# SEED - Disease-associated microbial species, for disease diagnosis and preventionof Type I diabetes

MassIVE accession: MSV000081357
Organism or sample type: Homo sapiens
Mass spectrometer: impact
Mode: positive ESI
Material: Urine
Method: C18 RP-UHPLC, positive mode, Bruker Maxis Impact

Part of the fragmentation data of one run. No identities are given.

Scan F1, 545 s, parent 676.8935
660.981 (100), 660.781 (91), 660.576 (48), 661.184 (47), 661.385 (36), 664.555 (34), 676.892 (30), 674.725 (26), 651.978 (26), 652.173 (23), 664.722 (22), 166.092 (21), 675.055 (18), 664.882 (18), 651.773 (17), 144.079 (16), 652.373 (16), 657.215 (14), 664.378 (13), 133.087 (13), 661.587 (13), 232.131 (12), 177.115 (12), 634.166 (12), 657.377 (11), 675.390 (11), 210.119 (10), 642.538 (10), 89.061 (10), 657.551 (9), 254.143 (9), 188.105 (9), 365.142 (9), 634.367 (9)

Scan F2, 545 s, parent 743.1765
740.032 (100), 740.236 (98), 743.179 (68), 740.433 (59), 740.634 (44), 739.830 (38), 731.229 (28), 713.815 (28), 713.616 (24), 740.836 (24), 731.434 (18), 714.018 (18), 713.415 (17), 731.026 (17), 731.622 (16), 741.037 (12), 714.214 (12), 710.169 (11), 705.007 (10), 687.398 (7), 725.835 (7), 144.078 (7), 166.092 (7), 687.192 (7), 731.825 (7), 696.011 (6), 714.429 (6), 710.422 (6), 133.087 (6), 718.740 (6), 725.497 (5), 741.236 (5), 660.981 (5), 704.601 (5), 741.444 (5), 210.118 (5)

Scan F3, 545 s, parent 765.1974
765.194 (100), 749.035 (23), 749.234 (22), 748.836 (22), 763.113 (19), 762.782 (19), 739.829 (16), 722.618 (16), 749.435 (13), 748.641 (12), 763.445 (11), 722.418 (9), 166.092 (8), 188.104 (8), 722.823 (8), 731.934 (8), 732.175 (8), 740.225 (8), 740.634 (8), 731.632 (7), 722.216 (7), 732.684 (7), 740.437 (7), 757.642 (7), 731.228 (7), 731.033 (6), 177.114 (6), 144.078 (6), 210.118 (5), 696.194 (5), 734.622 (5), 732.438 (5), 761.483 (5), 740.043 (5), 226.957 (5), 731.441 (5)

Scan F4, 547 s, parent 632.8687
616.755 (100), 616.957 (71), 620.690 (69), 620.526 (64), 616.558 (47), 617.155 (47), 630.695 (45), 632.864 (40), 631.035 (36), 621.032 (30), 620.358 (30), 620.864 (30), 144.079 (28), 133.085 (28), 166.093 (26), 613.356 (25), 607.953 (25), 617.361 (23), 613.522 (22), 607.754 (21), 613.188 (21), 188.106 (21), 210.118 (19), 177.115 (19), 608.352 (17), 226.956 (16), 89.060 (16)

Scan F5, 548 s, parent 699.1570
696.004 (100), 696.208 (89), 696.407 (64), 695.807 (49), 687.199 (33), 696.611 (28), 669.790 (22), 699.156 (21), 687.397 (20), 687.000 (19), 687.604 (18), 696.808 (17), 669.586 (16), 669.392 (10), 669.989 (10), 686.731 (9), 687.797 (9), 686.566 (8), 697.006 (7), 686.903 (6), 660.778 (6), 670.191 (6), 670.386 (6), 687.069 (5), 226.954 (5), 166.092 (4), 687.998 (4), 696.124 (4), 660.980 (4), 674.720 (4), 664.724 (4), 188.106 (4), 661.182 (4)

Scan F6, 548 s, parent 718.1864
705.010 (100), 704.810 (88), 705.211 (68), 699.154 (50), 704.608 (50), 687.401 (46), 687.597 (39), 716.086 (39), 705.409 (38), 698.905 (36), 696.012 (33), 699.411 (33), 678.392 (27), 705.612 (26), 687.201 (25), 678.594 (23), 696.205 (22), 678.200 (21), 687.795 (21), 699.657 (20), 696.407 (19), 133.088 (18), 715.917 (17), 716.260 (15), 714.410 (14), 678.797 (14), 705.812 (14), 716.428 (13), 686.998 (13), 688.009 (13), 678.985 (12), 166.090 (11), 695.811 (11), 188.108 (11), 438.297 (10)

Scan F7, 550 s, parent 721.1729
705.010 (100), 721.169 (94), 704.809 (85), 705.213 (72), 704.612 (63), 696.003 (46), 696.206 (41), 705.416 (36), 719.086 (34), 696.407 (32), 718.753 (30), 678.390 (29), 678.592 (28), 678.198 (24), 695.801 (24), 678.792 (19), 438.296 (17), 144.080 (16), 705.607 (16), 719.420 (15), 254.147 (15), 467.319 (14), 496.341 (14), 696.610 (14), 380.255 (13), 188.106 (13), 447.299 (12), 438.795 (12), 708.581 (11), 166.091 (11), 688.145 (11), 409.271 (11), 701.408 (10), 669.800 (10)

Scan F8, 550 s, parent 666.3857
651.973 (100), 664.718 (98), 664.553 (70), 651.777 (69), 652.178 (67), 666.388 (53), 664.386 (43), 652.378 (40), 599.438 (38), 643.175 (35), 657.384 (30), 657.553 (29), 642.543 (27), 144.079 (24), 652.578 (24), 642.705 (23), 657.216 (21), 642.972 (21), 643.375 (19), 188.105 (18), 210.120 (16), 642.871 (16), 133.088 (15), 625.762 (15), 657.043 (14), 625.552 (14), 166.091 (13), 625.356 (13), 89.061 (13), 652.780 (13), 600.442 (12), 177.115 (11), 657.715 (11), 657.889 (11)

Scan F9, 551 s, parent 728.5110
725.843 (100), 725.509 (86), 726.179 (73), 728.510 (58), 726.513 (30), 713.616 (17), 713.816 (16), 726.846 (15), 714.017 (13), 713.417 (12), 710.163 (6), 704.815 (6), 710.417 (6), 709.916 (5), 705.014 (5), 704.614 (4), 710.663 (4), 687.192 (4), 705.211 (3), 714.217 (3), 696.409 (3), 687.000 (3), 696.201 (3), 725.623 (3), 687.395 (3), 710.924 (3), 714.418 (2)

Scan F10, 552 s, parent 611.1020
608.150 (100), 607.951 (100), 608.352 (72), 607.749 (56), 611.103 (34), 598.679 (32), 599.143 (31), 598.513 (30), 599.347 (29), 608.550 (28), 598.848 (25), 598.346 (24), 144.079 (24), 598.948 (19), 599.544 (16), 177.115 (15), 608.754 (14), 599.742 (11), 599.017 (11), 166.092 (11), 591.176 (11), 232.133 (11), 188.106 (10), 133.087 (10), 608.092 (9), 581.533 (8)

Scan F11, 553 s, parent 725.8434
725.844 (100), 722.625 (48), 722.426 (33), 722.820 (31), 713.615 (20), 696.005 (19), 723.024 (17), 713.818 (17), 696.205 (14), 722.221 (11), 713.419 (10), 710.166 (10), 714.016 (10), 695.807 (10), 696.407 (9), 723.234 (8), 723.422 (6), 696.610 (5), 710.413 (5), 709.914 (5), 687.204 (5), 687.007 (4), 714.223 (4), 669.592 (4), 723.615 (3), 447.299 (3), 696.799 (3), 723.925 (3), 714.428 (2), 678.590 (2), 669.384 (2), 687.801 (2), 688.409 (2)

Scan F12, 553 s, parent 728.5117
725.844 (100), 725.509 (80), 726.178 (70), 728.509 (55), 726.515 (36), 713.816 (16), 726.848 (14), 713.620 (12), 714.019 (9), 713.416 (8), 710.168 (7), 714.220 (6), 704.812 (5), 709.915 (5), 704.608 (4), 705.017 (4), 710.413 (4), 710.666 (3), 696.005 (3), 705.407 (3), 725.619 (3), 725.406 (3), 705.215 (3), 726.032 (3), 687.198 (2), 696.198 (2), 686.989 (2), 714.421 (2), 725.191 (2), 687.404 (2), 704.406 (2), 696.401 (2)

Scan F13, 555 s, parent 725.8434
725.844 (100), 722.624 (35), 722.423 (27), 722.824 (21), 713.612 (14), 723.026 (13), 722.222 (12), 713.821 (12), 713.419 (11), 696.003 (10), 696.209 (10), 723.230 (8), 714.015 (7), 696.408 (6), 710.418 (6), 695.806 (6), 723.419 (6), 710.161 (6), 709.915 (5), 696.605 (4), 714.422 (4), 687.203 (3), 723.618 (3), 687.600 (3), 714.211 (2), 710.671 (2), 669.587 (2), 687.397 (2), 704.407 (2), 467.310 (2), 669.780 (2), 696.806 (2), 686.997 (2), 669.382 (2), 705.016 (2)

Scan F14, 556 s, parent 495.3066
495.307 (100), 158.967 (16), 226.957 (15), 90.978 (12), 327.228 (4), 270.318 (4), 184.892 (3), 215.073 (3), 360.859 (3), 300.889 (3)

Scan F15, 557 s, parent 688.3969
688.401 (100), 678.395 (95), 678.596 (94), 660.780 (87), 686.732 (87), 678.192 (77), 686.569 (68), 660.981 (62), 678.801 (56), 679.403 (47), 664.721 (47), 660.588 (39), 166.092 (37), 651.977 (34), 144.079 (32), 686.398 (32), 679.230 (31), 661.385 (29), 661.185 (29), 664.894 (26), 678.990 (26), 657.383 (25), 652.383 (23), 651.778 (21), 652.177 (21), 679.563 (21), 188.107 (20), 133.087 (19), 177.115 (19), 661.592 (19), 210.119 (17), 686.808 (17), 655.132 (17)

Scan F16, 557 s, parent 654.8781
651.979 (100), 652.178 (83), 651.779 (60), 652.378 (60), 652.578 (27), 643.171 (25), 643.374 (23), 625.559 (20), 643.570 (19), 654.880 (18), 642.707 (17), 652.779 (16), 642.540 (14), 642.975 (13), 625.357 (11), 625.766 (11), 643.770 (9), 625.965 (9), 642.376 (7), 642.874 (6), 177.115 (6), 635.202 (6), 635.368 (5), 652.984 (5), 188.107 (5), 166.093 (5), 626.159 (5), 210.120 (5), 144.078 (5), 643.040 (4), 133.087 (4)

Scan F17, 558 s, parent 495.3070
495.307 (100), 158.967 (23), 90.976 (13), 226.956 (9), 492.558 (6), 242.290 (4), 270.321 (4), 382.841 (4), 327.234 (3), 184.888 (3), 400.848 (3)

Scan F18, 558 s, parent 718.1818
704.812 (100), 705.016 (88), 705.210 (77), 699.158 (70), 687.403 (52), 704.615 (52), 698.901 (47), 687.600 (43), 678.392 (39), 695.806 (36), 687.801 (33), 687.200 (33), 699.410 (33), 696.005 (32), 705.612 (31), 705.409 (31), 715.912 (28), 678.601 (27), 696.208 (24), 699.657 (23), 144.079 (23), 188.107 (22), 716.258 (22), 693.909 (19), 714.414 (19), 714.619 (19), 496.338 (19), 716.086 (19), 694.069 (18), 715.765 (18), 447.300 (18), 409.273 (17), 467.818 (17), 678.799 (17), 669.385 (16), 166.094 (15)

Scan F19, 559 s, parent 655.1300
651.979 (100), 652.179 (85), 652.379 (59), 651.779 (44), 652.582 (31), 643.374 (25), 642.971 (20), 655.130 (19), 643.173 (18), 643.573 (16), 642.705 (14), 642.541 (14), 625.565 (14), 642.874 (13), 642.372 (12), 625.362 (12), 652.782 (11), 625.759 (9), 643.042 (9), 625.971 (9), 635.202 (7), 177.115 (7), 144.080 (6), 166.092 (6), 643.980 (6), 635.374 (5), 643.771 (5), 133.088 (5), 635.527 (5), 188.104 (5), 652.313 (5), 620.860 (4), 630.695 (4), 631.034 (4)

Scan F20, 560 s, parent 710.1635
696.205 (100), 696.004 (92), 710.162 (86), 695.810 (71), 696.405 (57), 708.587 (35), 696.604 (34), 687.005 (27), 687.196 (25), 687.398 (24), 669.597 (23), 708.413 (20), 686.731 (20), 669.789 (20), 696.803 (19), 133.088 (18), 706.503 (17), 144.081 (16), 701.412 (16), 706.828 (16), 687.609 (15), 660.786 (14), 708.508 (14), 676.892 (14), 669.377 (13), 177.112 (12), 679.218 (12), 707.495 (12), 678.802 (12), 678.394 (12), 677.140 (11), 689.399 (11), 166.092 (11), 669.989 (11)

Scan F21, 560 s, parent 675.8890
660.785 (100), 660.985 (94), 661.182 (59), 660.582 (57), 664.551 (28), 664.724 (28), 650.047 (26), 133.087 (23), 661.388 (23), 652.178 (21), 672.395 (19), 651.980 (18), 634.366 (17), 664.383 (16), 144.079 (16), 651.782 (15), 665.062 (15), 664.890 (14), 652.382 (14), 657.382 (14), 166.092 (13), 672.234 (12), 642.715 (12), 673.782 (11), 650.384 (11), 649.874 (11), 661.584 (10), 674.116 (10), 642.540 (9), 657.209 (9), 673.452 (9), 642.877 (9)

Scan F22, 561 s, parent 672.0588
669.590 (100), 669.791 (84), 669.388 (62), 669.992 (58), 670.193 (32), 660.785 (30), 660.987 (27), 670.392 (21), 660.584 (19), 643.173 (14), 643.376 (14), 672.058 (14), 661.187 (13), 657.380 (12), 642.977 (11), 650.213 (9), 650.046 (8), 643.572 (8), 661.385 (7), 657.214 (7), 649.876 (7), 144.079 (6), 664.724 (6), 669.897 (6), 657.553 (6), 661.585 (5), 177.114 (5), 643.773 (5), 664.545 (5), 634.568 (5), 657.715 (4), 655.125 (4), 664.883 (4), 655.382 (4), 166.093 (4), 649.706 (4)

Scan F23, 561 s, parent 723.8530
721.172 (100), 722.219 (76), 721.422 (71), 720.921 (52), 696.007 (47), 721.671 (42), 713.617 (42), 713.822 (30), 696.208 (24), 687.399 (22), 695.804 (22), 713.417 (21), 721.929 (21), 714.019 (20), 709.916 (19), 714.215 (19), 710.160 (18), 696.401 (12), 710.417 (11), 438.295 (11), 687.195 (10), 687.605 (9), 133.090 (9), 716.088 (8), 687.908 (8), 669.793 (8), 688.401 (8), 409.276 (8), 496.341 (7)

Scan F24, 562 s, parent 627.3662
625.563 (100), 625.765 (73), 625.362 (52), 616.754 (21), 613.354 (19), 613.185 (19), 616.555 (18), 624.044 (13), 616.956 (12), 613.694 (11), 613.022 (10), 605.846 (10), 598.945 (10), 613.519 (10), 617.159 (9), 599.148 (9), 620.526 (9), 606.016 (8), 177.115 (8), 599.345 (8), 620.358 (7), 599.550 (7), 166.093 (7), 188.105 (6), 617.358 (6), 133.086 (6), 144.079 (6), 620.690 (6), 226.956 (6)

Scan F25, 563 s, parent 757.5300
757.531 (100), 754.446 (29), 754.194 (27), 753.938 (18), 754.694 (18), 754.945 (9), 740.241 (8), 740.435 (7), 731.429 (7), 740.636 (6), 743.185 (6), 722.425 (5), 731.632 (5), 743.429 (5), 748.840 (4), 713.622 (4), 713.416 (4), 722.630 (4), 713.816 (4), 731.231 (4), 755.202 (4), 721.167 (3), 721.421 (3), 705.218 (3), 742.934 (3), 678.801 (3), 749.235 (3), 710.156 (3), 714.216 (3), 743.688 (3), 722.818 (3), 714.016 (3), 748.636 (2), 144.080 (2), 731.831 (2), 743.941 (2)

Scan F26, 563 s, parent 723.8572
722.224 (100), 721.173 (95), 720.921 (84), 721.425 (81), 721.672 (63), 713.815 (54), 696.006 (50), 713.617 (40), 696.207 (35), 695.813 (33), 714.019 (30), 721.921 (29), 713.423 (26), 687.203 (26), 696.413 (26), 710.163 (24), 687.400 (20), 686.993 (20), 710.418 (16), 714.213 (16), 709.915 (15), 688.153 (14), 678.397 (14), 696.610 (13), 438.293 (12), 409.271 (10), 188.104 (10), 714.410 (10), 688.391 (10), 688.649 (10)

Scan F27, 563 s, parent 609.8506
607.952 (100), 608.151 (95), 607.750 (67), 598.510 (26), 598.679 (24), 598.847 (20), 599.147 (19), 599.344 (17), 598.344 (17), 598.945 (16), 581.534 (12), 606.351 (12), 210.119 (12), 133.088 (11), 599.017 (10), 177.115 (9), 166.092 (9), 144.078 (8), 188.106 (7), 606.518 (7), 591.335 (7)

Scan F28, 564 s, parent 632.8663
616.757 (100), 616.959 (82), 616.558 (77), 630.699 (67), 620.527 (62), 226.955 (57), 631.031 (55), 632.863 (50), 617.164 (50), 620.698 (40), 620.861 (35), 620.360 (35), 617.363 (33), 158.966 (29), 166.093 (27), 613.360 (25), 613.183 (24), 621.025 (24), 144.079 (22), 177.114 (20), 188.106 (20), 607.949 (19), 133.088 (17), 608.157 (16), 254.147 (16)

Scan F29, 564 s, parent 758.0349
758.036 (100), 754.444 (20), 754.197 (11), 754.691 (10), 754.946 (9), 742.934 (7), 713.616 (6), 731.635 (6), 722.626 (6), 731.430 (4), 749.038 (4), 713.815 (4), 743.179 (4), 721.423 (4), 731.221 (4), 743.436 (4), 722.416 (4), 748.851 (4), 721.172 (3), 722.227 (3), 226.955 (3), 714.022 (3), 731.017 (3), 704.801 (3), 720.926 (3), 696.210 (2), 755.447 (2), 743.692 (2), 713.416 (2), 755.194 (2), 733.432 (2), 748.638 (2), 722.823 (2), 755.549 (2), 714.232 (2), 740.840 (2)

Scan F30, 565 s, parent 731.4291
731.430 (100), 705.015 (42), 704.813 (41), 722.630 (31), 696.210 (25), 705.210 (25), 722.825 (22), 722.427 (21), 722.229 (20), 687.403 (19), 696.008 (17), 705.414 (16), 687.605 (15), 696.406 (15), 704.610 (13), 687.209 (12), 714.221 (11), 698.918 (11), 686.998 (10), 678.400 (10), 687.802 (9), 695.807 (9), 699.163 (9), 699.412 (9), 166.092 (9), 714.420 (9), 144.079 (8), 714.621 (8), 177.116 (8), 723.032 (8), 678.586 (8), 713.814 (7), 714.017 (7), 713.622 (7)

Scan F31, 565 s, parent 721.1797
704.812 (100), 705.015 (96), 705.214 (83), 721.171 (82), 438.294 (59), 704.613 (54), 467.315 (50), 705.415 (49), 696.005 (45), 409.276 (43), 696.211 (43), 496.338 (33), 380.251 (32), 447.300 (30), 678.393 (29), 696.411 (28), 719.087 (27), 525.359 (25), 554.380 (24), 718.749 (24), 525.862 (23), 505.339 (22), 695.805 (22), 438.798 (22), 678.593 (22), 719.420 (21), 389.252 (21), 688.155 (20), 696.607 (20), 621.423 (19), 679.469 (18), 144.079 (16), 678.795 (16), 701.408 (16), 496.844 (16), 678.195 (16)

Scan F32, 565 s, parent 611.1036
608.154 (100), 607.953 (94), 608.353 (74), 607.751 (72), 611.112 (41), 599.146 (36), 599.343 (34), 599.549 (34), 598.513 (33), 608.550 (32), 598.681 (30), 598.945 (25), 598.846 (22), 598.341 (20), 166.093 (19), 144.079 (19), 587.002 (18), 591.339 (18), 608.754 (15), 177.114 (14), 591.174 (13), 586.670 (12), 89.061 (12), 188.106 (11)

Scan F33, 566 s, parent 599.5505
599.551 (100), 590.345 (46), 591.342 (38), 166.092 (32), 591.167 (29), 177.115 (28), 158.967 (28), 188.109 (27), 210.119 (26), 572.925 (24), 133.086 (23), 591.004 (22), 191.771 (21), 576.498 (19)

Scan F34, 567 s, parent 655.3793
652.181 (100), 651.980 (84), 652.380 (72), 643.176 (46), 652.583 (39), 643.376 (33), 651.779 (31), 642.972 (27), 642.541 (24), 655.379 (22), 642.710 (21), 625.563 (20), 652.783 (20), 642.370 (20), 642.877 (17), 643.047 (16), 625.361 (16), 643.578 (15), 635.203 (12), 188.107 (10), 625.758 (10), 635.374 (9), 625.960 (8), 643.976 (8), 643.775 (8), 635.539 (8), 210.118 (7), 652.984 (6), 177.113 (6), 133.088 (6)

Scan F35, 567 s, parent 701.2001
687.203 (100), 699.160 (99), 687.403 (95), 699.407 (85), 698.904 (76), 687.002 (68), 687.601 (63), 226.955 (47), 699.664 (46), 678.592 (35), 678.399 (32), 687.803 (23), 686.898 (21), 678.199 (20), 678.794 (20), 686.737 (20), 686.568 (19), 687.903 (18), 688.157 (18), 688.398 (18), 144.078 (17), 679.402 (17), 660.792 (15), 675.396 (14), 679.234 (14), 661.185 (14), 665.885 (13), 166.095 (12), 688.000 (12), 687.071 (12), 660.582 (12), 679.564 (12), 665.224 (12), 660.988 (11), 666.135 (11), 652.180 (10)

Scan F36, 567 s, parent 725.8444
725.845 (100), 722.625 (11), 722.423 (11), 722.827 (10), 713.618 (7), 713.820 (5), 696.209 (5), 722.225 (5), 696.008 (4), 723.027 (4), 713.415 (4), 696.411 (3), 695.804 (3), 710.417 (3), 714.022 (3), 723.237 (3), 710.169 (3), 714.222 (2), 438.293 (2), 723.427 (2), 496.340 (2), 687.202 (2), 438.798 (2), 696.603 (2), 710.667 (2), 687.403 (1), 723.765 (1), 380.254 (1), 389.258 (1), 525.360 (1), 467.317 (1), 409.274 (1), 525.861 (1), 709.917 (1), 722.494 (1), 679.469 (1)

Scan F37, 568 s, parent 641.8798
625.766 (100), 625.562 (92), 625.362 (78), 628.030 (71), 627.865 (64), 625.964 (50), 628.368 (49), 628.197 (39), 627.700 (35), 620.692 (26), 617.160 (26), 616.756 (25), 635.380 (23), 616.959 (22), 626.169 (22), 620.525 (21), 166.093 (20), 635.033 (20), 616.551 (19), 622.108 (19), 177.113 (18), 232.132 (18), 188.109 (16), 616.017 (16), 621.863 (16)

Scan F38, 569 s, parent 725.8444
725.846 (100), 722.626 (10), 722.425 (9), 722.824 (8), 696.206 (6), 713.820 (6), 713.619 (5), 722.225 (4), 696.006 (4), 723.028 (4), 713.420 (4), 714.020 (3), 696.408 (3), 695.804 (3), 696.613 (2), 723.239 (2), 709.914 (2), 723.433 (2), 710.408 (2), 467.319 (2), 438.295 (2), 714.215 (2), 710.157 (2), 409.273 (1), 723.762 (1), 621.431 (1), 687.209 (1), 380.252 (1), 723.600 (1), 496.340 (1), 525.360 (1), 679.472 (1), 467.818 (1), 447.301 (1), 704.414 (1), 714.425 (1)

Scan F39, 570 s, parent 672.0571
669.589 (100), 669.793 (88), 669.391 (71), 669.992 (59), 660.988 (33), 660.782 (32), 670.191 (31), 661.184 (24), 670.390 (23), 672.060 (22), 660.585 (20), 643.373 (17), 643.176 (16), 642.975 (14), 643.577 (13), 657.555 (12), 657.384 (11), 655.379 (8), 657.216 (8), 664.886 (8), 650.047 (8), 661.389 (8), 654.882 (7), 649.876 (7), 664.389 (7), 650.380 (6), 642.542 (6), 664.713 (6), 635.377 (6), 655.142 (6), 133.088 (5), 166.094 (5), 669.724 (5), 664.551 (5), 661.592 (5)

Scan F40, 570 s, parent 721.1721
704.812 (100), 705.012 (79), 704.611 (75), 705.214 (61), 721.173 (50), 438.295 (46), 467.319 (43), 496.340 (39), 705.418 (37), 409.271 (33), 696.408 (31), 696.009 (30), 696.212 (28), 467.819 (24), 525.366 (24), 719.090 (24), 718.751 (22), 380.250 (21), 678.396 (21), 695.810 (21), 687.203 (21), 447.296 (19), 438.800 (19), 554.384 (19), 389.259 (18), 351.230 (18), 719.422 (18), 409.779 (17), 496.840 (17), 696.612 (17), 708.583 (16), 678.601 (16), 708.917 (15), 679.478 (15), 525.864 (15), 313.204 (15)
